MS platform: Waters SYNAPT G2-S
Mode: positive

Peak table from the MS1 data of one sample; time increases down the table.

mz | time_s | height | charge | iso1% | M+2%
315.176 | 376 | 1.6e3 | - | - | -
297.183 | 376 | 8.2e2 | - | - | -
307.153 | 376 | 8.2e2 | - | - | -
215.143 | 376 | 6.1e2 | - | - | -
189.091 | 381 | 1.8e3 | - | - | -
161.097 | 381 | 1.7e3 | - | - | -
215.107 | 381 | 1.3e3 | - | - | -
221.154 | 381 | 1.3e3 | - | - | -
325.199 | 381 | 1.2e3 | - | - | -
141.070 | 381 | 1.0e3 | - | - | -
239.164 | 381 | 1.0e3 | - | - | -
185.132 | 381 | 1.0e3 | - | - | -
233.079 | 381 | 8.6e2 | - | - | -
197.132 | 381 | 6.5e2 | - | - | -
282.222 | 381 | 5.9e2 | - | - | -
283.205 | 384 | 1.3e3 | - | - | -
283.152 | 384 | 1.3e3 | - | - | -
128.063 | 384 | 8.3e2 | - | - | -
453.209 | 384 | 7.7e2 | - | - | -
181.102 | 384 | 7.5e2 | - | - | -
169.102 | 384 | 5.6e2 | - | - | -
191.107 | 389 | 1.7e3 | - | - | -
323.183 | 389 | 1.4e3 | - | - | -
175.149 | 389 | 1.4e3 | - | - | -
147.081 | 389 | 1.4e3 | - | - | -
337.162 | 389 | 1.3e3 | - | - | -
177.128 | 389 | 1.2e3 | - | - | -
175.112 | 389 | 1.2e3 | - | - | -
203.143 | 389 | 1.0e3 | - | - | -
143.086 | 389 | 9.3e2 | - | - | -
343.154 | 389 | 7.9e2 | - | - | -
193.159 | 389 | 7.2e2 | - | - | -
307.149 | 389 | 7.2e2 | - | - | -
155.086 | 389 | 6.1e2 | - | - | -
189.164 | 393 | 1.8e3 | - | - | -
316.157 | 393 | 1.7e3 | - | - | -
245.154 | 393 | 1.4e3 | - | - | -
163.112 | 393 | 1.3e3 | - | - | -
195.138 | 393 | 1.3e3 | - | - | -
251.163 | 393 | 1.2e3 | - | - | -
173.096 | 393 | 8.5e2 | - | - | -
157.102 | 393 | 8.5e2 | - | - | -
339.178 | 393 | 7.3e2 | - | - | -
376.215 | 393 | 6.0e2 | - | - | -
129.069 | 398 | 1.0e3 | - | - | -
448.303 | 398 | 9.9e2 | - | - | -
327.196 | 398 | 9.6e2 | - | - | -
165.127 | 398 | 9.3e2 | - | - | -
194.118 | 398 | 8.6e2 | - | - | -
285.111 | 398 | 7.1e2 | - | - | -
293.211 | 401 | 1.6e3 | - | - | -
275.201 | 401 | 1.5e3 | - | - | -
149.133 | 401 | 1.5e3 | - | - | -
309.165 | 401 | 1.1e3 | - | - | -
301.179 | 401 | 9.9e2 | - | - | -
159.081 | 401 | 7.6e2 | - | - | -
179.069 | 401 | 7.0e2 | - | - | -
379.245 | 405 | 1.8e3 | - | - | -
301.141 | 405 | 1.5e3 | - | - | -
287.142 | 405 | 1.1e3 | - | - | -
351.178 | 405 | 4.1e2 | - | - | -
375.213 | 410 | 1.8e3 | - | - | -
353.194 | 410 | 1.7e3 | - | - | -
273.185 | 410 | 1.6e3 | - | - | -
309.168 | 410 | 1.6e3 | - | - | -
353.230 | 410 | 1.4e3 | - | - | -
349.199 | 410 | 1.4e3 | - | - | -
351.215 | 410 | 1.4e3 | - | - | -
263.126 | 410 | 1.3e3 | - | - | -
347.183 | 410 | 1.1e3 | - | - | -
305.211 | 410 | 1.1e3 | - | - | -
333.167 | 410 | 1.1e3 | - | - | -
363.178 | 410 | 1.0e3 | - | - | -
395.240 | 410 | 1.0e3 | - | - | -
335.220 | 410 | 1.0e3 | - | - | -
166.085 | 410 | 9.8e2 | - | - | -
335.182 | 410 | 8.1e2 | - | - | -
337.198 | 410 | 7.2e2 | - | - | -
291.195 | 410 | 6.7e2 | - | - | -
391.209 | 413 | 1.8e3 | - | - | -
247.169 | 413 | 1.7e3 | - | - | -
159.117 | 413 | 1.6e3 | - | - | -
289.217 | 413 | 1.6e3 | - | - | -
245.117 | 413 | 1.5e3 | - | - | -
189.128 | 413 | 1.3e3 | - | - | -
271.132 | 413 | 1.1e3 | - | - | -
171.117 | 413 | 9.9e2 | - | - | -
124.087 | 413 | 8.4e2 | - | - | -
207.138 | 413 | 7.1e2 | - | - | -
327.158 | 413 | 6.7e2 | - | - | -
207.175 | 418 | 1.0e3 | - | - | -
362.234 | 418 | 9.2e2 | - | - | -
331.150 | 421 | 1.3e3 | - | - | -
137.097 | 421 | 1.2e3 | - | - | -
213.163 | 421 | 1.1e3 | - | - | -
223.132 | 421 | 8.5e2 | - | - | -
207.111 | 421 | 7.4e2 | - | - | -
378.261 | 421 | 6.3e2 | - | - | -
199.148 | 421 | 5.3e2 | - | - | -
163.149 | 426 | 1.1e3 | - | - | -
311.162 | 430 | 1.7e3 | - | - | -
267.157 | 430 | 6.7e2 | - | - | -
271.169 | 430 | 6.1e2 | - | - | -
364.252 | 430 | 5.5e2 | - | - | -
329.209 | 433 | 9.9e2 | - | - | -
343.173 | 433 | 7.6e2 | - | - | -
143.959 | 433 | 2.6e2 | - | - | -
263.163 | 438 | 1.6e3 | 1 | 20 | -
189.092 | 438 | 1.6e3 | - | - | -
287.163 | 438 | 1.5e3 | - | - | -
311.124 | 438 | 1.5e3 | - | - | -
315.156 | 438 | 1.1e3 | - | - | -
319.227 | 438 | 1.1e3 | - | - | -
345.205 | 438 | 9.9e2 | - | - | -
163.077 | 438 | 8.3e2 | - | - | -
343.189 | 438 | 6.7e2 | - | - | -
215.180 | 438 | 6.4e2 | - | - | -
229.158 | 438 | 6.2e2 | - | - | -
295.226 | 438 | 6.2e2 | - | - | -
349.235 | 438 | 5.9e2 | - | - | -
257.113 | 438 | 5.6e2 | - | - | -
136.049 | 438 | 4.0e2 | - | - | -
317.120 | 438 | 4.0e2 | - | - | -
347.219 | 441 | 1.4e3 | - | - | -
123.118 | 441 | 1.4e3 | - | - | -
315.196 | 441 | 1.3e3 | - | - | -
285.146 | 441 | 9.8e2 | - | - | -
345.167 | 441 | 9.1e2 | - | - | -
117.960 | 441 | 7.5e2 | - | - | -
355.187 | 441 | 6.8e2 | - | - | -
195.088 | 441 | 4.5e2 | - | - | -
287.236 | 441 | 4.5e2 | - | - | -
193.123 | 446 | 1.4e3 | - | - | -
240.234 | 446 | 3.6e2 | - | - | -
405.224 | 450 | 1.4e3 | - | - | -
299.162 | 450 | 4.0e2 | - | - | -
112.968 | 450 | 3.1e2 | - | - | -
373.237 | 450 | 2.8e2 | - | - | -
303.193 | 454 | 1.8e3 | - | - | -
493.276 | 454 | 1.4e3 | - | - | -
315.179 | 454 | 9.1e2 | - | - | -
329.172 | 454 | 8.7e2 | - | - | -
179.108 | 454 | 5.7e2 | - | - | -
158.096 | 454 | 3.0e2 | - | - | -
116.973 | 454 | 2.4e2 | - | - | -
357.204 | 458 | 1.4e3 | - | - | -
293.206 | 458 | 1.3e3 | - | - | -
317.211 | 458 | 1.3e3 | - | - | -
397.310 | 458 | 9.7e2 | - | - | -
277.217 | 458 | 9.0e2 | - | - | -
415.320 | 458 | 8.5e2 | - | - | -
207.175 | 461 | 1.6e3 | - | - | -
351.255 | 461 | 1.1e3 | - | - | -
317.137 | 461 | 7.4e2 | - | - | -
339.214 | 461 | 2.6e2 | - | - | -
352.253 | 461 | 2.3e2 | - | - | -
329.230 | 466 | 1.7e3 | - | - | -
293.172 | 466 | 1.0e3 | - | - | -
140.995 | 466 | 3.5e2 | - | - | -
385.179 | 466 | 3.1e2 | - | - | -
100.957 | 470 | 1.5e3 | - | - | -
304.299 | 474 | 1.8e3 | - | - | -
173.133 | 474 | 1.2e3 | - | - | -
187.148 | 474 | 5.4e2 | - | - | -
245.151 | 474 | 4.7e2 | - | - | -
319.227 | 474 | 4.0e2 | - | - | -
141.984 | 478 | 1.4e3 | - | - | -
159.117 | 478 | 1.3e3 | - | - | -
161.133 | 478 | 1.1e3 | - | - | -
135.117 | 478 | 9.6e2 | - | - | -
100.511 | 478 | 6.2e2 | - | - | -
186.186 | 478 | 5.0e2 | - | - | -
156.042 | 478 | 3.8e2 | - | - | -
101.966 | 478 | 3.2e2 | - | - | -
178.123 | 478 | 3.0e2 | - | - | -
307.151 | 478 | 2.8e2 | - | - | -
267.195 | 478 | 2.6e2 | - | - | -
146.981 | 478 | 2.4e2 | - | - | -
125.096 | 478 | 2.4e2 | - | - | -
302.080 | 478 | 2.3e2 | - | - | -
231.120 | 478 | 2.0e2 | - | - | -
371.162 | 478 | 1.7e2 | - | - | -
115.965 | 482 | 1.7e3 | - | - | -
351.215 | 482 | 8.6e2 | - | - | -
339.194 | 482 | 5.9e2 | - | - | -
245.153 | 482 | 5.7e2 | - | - | -
251.124 | 482 | 2.5e2 | - | - | -
261.146 | 482 | 2.4e2 | - | - | -
323.161 | 486 | 6.1e2 | - | - | -
325.199 | 486 | 5.2e2 | - | - | -
339.252 | 486 | 5.0e2 | - | - | -
239.090 | 486 | 4.9e2 | - | - | -
157.084 | 486 | 3.2e2 | - | - | -
249.183 | 489 | 1.4e3 | - | - | -
375.214 | 489 | 7.6e2 | - | - | -
367.246 | 489 | 5.5e2 | - | - | -
268.299 | 489 | 3.5e2 | - | - | -
213.111 | 489 | 3.5e2 | - | - | -
193.131 | 489 | 3.3e2 | - | - | -
331.210 | 489 | 3.1e2 | - | - | -
143.981 | 489 | 2.9e2 | - | - | -
295.189 | 489 | 2.3e2 | - | - | -
197.131 | 489 | 1.3e2 | - | - | -
124.965 | 494 | 9.9e2 | - | - | -
286.310 | 494 | 9.5e2 | - | - | -
436.344 | 494 | 7.5e2 | - | - | -
165.991 | 494 | 4.9e2 | - | - | -
339.158 | 494 | 2.7e2 | - | - | -
273.182 | 494 | 2.4e2 | - | - | -
163.099 | 494 | 2.3e2 | - | - | -
167.988 | 494 | 2.2e2 | - | - | -
133.064 | 498 | 1.3e3 | - | - | -
321.204 | 498 | 6.9e2 | - | - | -
126.961 | 498 | 4.1e2 | - | - | -
107.967 | 498 | 1.8e2 | - | - | -
243.136 | 502 | 1.5e3 | - | - | -
319.224 | 502 | 8.1e2 | - | - | -
329.209 | 502 | 7.0e2 | - | - | -
573.341 | 506 | 1.5e3 | - | - | -
321.240 | 506 | 3.9e2 | - | - | -
174.128 | 506 | 3.5e2 | - | - | -
102.955 | 506 | 3.5e2 | - | - | -
265.216 | 506 | 3.2e2 | - | - | -
317.136 | 506 | 2.8e2 | - | - | -
132.056 | 510 | 3.1e2 | - | - | -
289.215 | 510 | 2.8e2 | - | - | -
263.199 | 514 | 1.1e3 | - | - | -
313.235 | 517 | 1.6e3 | - | - | -
527.293 | 522 | 1.8e3 | - | - | -
361.235 | 522 | 1.4e3 | - | - | -
177.112 | 522 | 6.9e2 | - | - | -
277.213 | 530 | 1.5e3 | - | - | -
349.234 | 530 | 8.7e2 | - | - | -
734.442 | 534 | 7.3e2 | - | - | -
289.150 | 534 | 4.8e2 | - | - | -
550.431 | 539 | 1.7e3 | 1 | 25 | -
345.238 | 539 | 1.3e3 | - | - | -
343.223 | 539 | 9.7e2 | - | - | -
321.241 | 539 | 6.3e2 | - | - | -
363.250 | 546 | 1.6e3 | - | - | -
399.216 | 546 | 4.9e2 | - | - | -
181.073 | 546 | 4.2e2 | - | - | -
300.883 | 546 | 2.6e2 | - | - | -
309.204 | 551 | 1.8e3 | - | - | -
199.181 | 554 | 1.1e3 | - | - | -
605.423 | 554 | 7.3e2 | - | - | -
421.235 | 554 | 6.0e2 | - | - | -
307.225 | 554 | 4.7e2 | - | - | -
311.127 | 554 | 4.2e2 | - | - | -
561.360 | 554 | 3.5e2 | - | - | -
399.272 | 554 | 3.5e2 | - | - | -
487.361 | 559 | 1.1e3 | 1 | 33 | -
443.333 | 559 | 1.1e3 | - | - | -
213.112 | 559 | 9.1e2 | - | - | -
242.848 | 559 | 6.3e2 | - | - | -
195.122 | 559 | 4.9e2 | - | - | -
218.106 | 559 | 3.6e2 | - | - | -
517.370 | 559 | 3.3e2 | - | - | -
244.844 | 559 | 3.0e2 | - | - | -
338.340 | 559 | 2.8e2 | - | - | -
622.470 | 562 | 7.1e2 | - | - | -
128.954 | 562 | 6.2e2 | - | - | -
185.889 | 562 | 5.2e2 | - | - | -
189.113 | 562 | 4.8e2 | - | - | -
156.043 | 562 | 4.5e2 | - | - | -
258.279 | 562 | 4.4e2 | - | - | -
302.079 | 562 | 4.3e2 | - | - | -
346.791 | 562 | 4.0e2 | - | - | -
351.253 | 562 | 3.9e2 | - | - | -
456.838 | 562 | 3.7e2 | - | - | -
258.822 | 562 | 3.6e2 | - | - | -
284.815 | 562 | 3.2e2 | - | - | -
410.855 | 562 | 3.2e2 | - | - | -
304.301 | 562 | 3.1e2 | - | - | -
338.107 | 562 | 2.9e2 | - | - | -
566.895 | 562 | 2.8e2 | - | - | -
307.152 | 562 | 2.1e2 | - | - | -
321.202 | 562 | 1.7e2 | - | - | -
289.160 | 562 | 1.7e2 | - | - | -
285.205 | 567 | 5.7e2 | - | - | -
702.863 | 567 | 4.8e2 | - | - | -
303.143 | 567 | 3.8e2 | - | - | -
249.147 | 567 | 3.2e2 | - | - | -
243.942 | 567 | 2.8e2 | - | - | -
182.894 | 567 | 2.7e2 | - | - | -
207.099 | 567 | 2.6e2 | - | - | -
517.337 | 567 | 2.5e2 | - | - | -
691.499 | 567 | 2.5e2 | - | - | -
160.097 | 567 | 2.4e2 | - | - | -
171.121 | 567 | 2.3e2 | - | - | -
199.097 | 567 | 2.2e2 | - | - | -
399.308 | 570 | 1.6e3 | 1 | 26 | -
536.164 | 570 | 1.5e3 | - | - | -
373.235 | 570 | 1.4e3 | - | - | -
327.229 | 570 | 1.3e3 | - | - | -
557.095 | 570 | 1.1e3 | - | - | -
114.067 | 570 | 1.1e3 | - | - | -
236.168 | 570 | 9.9e2 | - | - | -
220.112 | 570 | 5.9e2 | - | - | -
274.171 | 570 | 5.0e2 | - | - | -
137.071 | 570 | 4.4e2 | - | - | -
383.276 | 570 | 4.3e2 | - | - | -
319.262 | 570 | 4.2e2 | - | - | -
189.052 | 570 | 4.2e2 | - | - | -
664.516 | 570 | 4.1e2 | - | - | -
161.019 | 570 | 3.5e2 | - | - | -
165.049 | 570 | 2.5e2 | - | - | -
237.111 | 570 | 2.5e2 | - | - | -
263.126 | 570 | 2.4e2 | - | - | -
336.929 | 570 | 2.4e2 | - | - | -
217.081 | 570 | 2.1e2 | - | - | -
299.183 | 570 | 2.1e2 | - | - | -
179.128 | 570 | 2.0e2 | - | - | -
531.386 | 574 | 1.6e3 | - | - | -
575.411 | 574 | 1.6e3 | - | - | -
243.121 | 574 | 1.0e3 | - | - | -
200.863 | 574 | 8.8e2 | - | - | -
230.248 | 574 | 8.8e2 | - | - | -
256.262 | 574 | 7.0e2 | - | - | -
224.029 | 574 | 6.2e2 | - | - | -
339.252 | 574 | 5.8e2 | - | - | -
619.437 | 574 | 5.4e2 | - | - | -
285.131 | 574 | 5.1e2 | - | - | -
329.228 | 574 | 5.0e2 | - | - | -
226.160 | 574 | 4.9e2 | - | - | -
241.180 | 574 | 3.9e2 | - | - | -
263.162 | 574 | 3.7e2 | - | - | -
335.222 | 574 | 3.4e2 | - | - | -
138.055 | 574 | 3.4e2 | - | - | -
200.237 | 574 | 3.3e2 | - | - | -
692.839 | 574 | 2.8e2 | - | - | -
582.858 | 574 | 2.6e2 | - | - | -
279.157 | 574 | 2.6e2 | - | - | -
100.076 | 574 | 2.3e2 | - | - | -
301.075 | 579 | 1.8e3 | - | - | -
430.913 | 579 | 1.7e3 | - | - | -
261.110 | 579 | 1.6e3 | 1 | 20 | -
270.279 | 579 | 1.6e3 | - | - | -
187.127 | 579 | 1.4e3 | - | - | -
376.319 | 579 | 1.2e3 | - | - | -
185.116 | 579 | 1.1e3 | - | - | -
331.210 | 579 | 1.0e3 | - | - | -
271.152 | 579 | 9.6e2 | - | - | -
441.297 | 579 | 9.2e2 | - | - | -
282.280 | 579 | 8.4e2 | - | - | -
273.096 | 579 | 7.8e2 | - | - | -
157.084 | 579 | 6.4e2 | - | - | -
333.277 | 579 | 6.1e2 | - | - | -
136.049 | 579 | 5.9e2 | - | - | -
241.178 | 579 | 5.7e2 | - | - | -
225.111 | 579 | 5.5e2 | - | - | -
361.148 | 579 | 5.5e2 | - | - | -
350.254 | 579 | 5.3e2 | - | - | -
305.156 | 579 | 5.0e2 | - | - | -
136.022 | 579 | 4.8e2 | - | - | -
310.834 | 579 | 4.2e2 | - | - | -
256.266 | 579 | 3.9e2 | - | - | -
182.058 | 579 | 3.7e2 | - | - | -
200.184 | 579 | 3.6e2 | - | - | -
291.193 | 579 | 3.5e2 | - | - | -
427.213 | 579 | 3.5e2 | - | - | -
295.151 | 579 | 3.4e2 | - | - | -
299.110 | 579 | 3.3e2 | - | - | -
151.087 | 579 | 3.2e2 | - | - | -
277.177 | 579 | 3.2e2 | - | - | -
199.094 | 579 | 3.1e2 | - | - | -
524.823 | 579 | 2.9e2 | - | - | -
338.343 | 579 | 2.9e2 | - | - | -
291.157 | 579 | 2.7e2 | - | - | -
378.822 | 579 | 2.5e2 | - | - | -
158.155 | 579 | 2.3e2 | - | - | -
262.180 | 579 | 2.2e2 | - | - | -
257.099 | 579 | 2.1e2 | - | - | -
127.087 | 579 | 1.8e2 | - | - | -
171.150 | 582 | 1.8e3 | - | - | -
166.084 | 582 | 1.5e3 | - | - | -
135.004 | 582 | 1.2e3 | - | - | -
179.064 | 582 | 1.2e3 | - | - | -
261.131 | 582 | 1.1e3 | - | - | -
320.863 | 582 | 1.0e3 | - | - | -
207.111 | 582 | 1.0e3 | - | - | -
282.222 | 582 | 9.8e2 | - | - | -
233.078 | 582 | 9.7e2 | - | - | -
301.162 | 582 | 9.0e2 | 1 | 20 | -
239.089 | 582 | 8.3e2 | - | - | -
566.888 | 582 | 7.1e2 | - | - | -
420.884 | 582 | 7.0e2 | - | - | -
250.180 | 582 | 7.0e2 | - | - | -
125.071 | 582 | 7.0e2 | - | - | -
216.129 | 582 | 6.9e2 | - | - | -
251.126 | 582 | 5.3e2 | - | - | -
268.850 | 582 | 5.0e2 | - | - | -
427.298 | 582 | 4.9e2 | - | - | -
114.092 | 582 | 4.4e2 | - | - | -
261.146 | 582 | 4.2e2 | - | - | -
265.143 | 582 | 4.0e2 | - | - | -
287.147 | 582 | 3.9e2 | - | - | -
235.131 | 582 | 3.6e2 | - | - | -
770.846 | 582 | 3.6e2 | - | - | -
336.837 | 582 | 3.4e2 | - | - | -
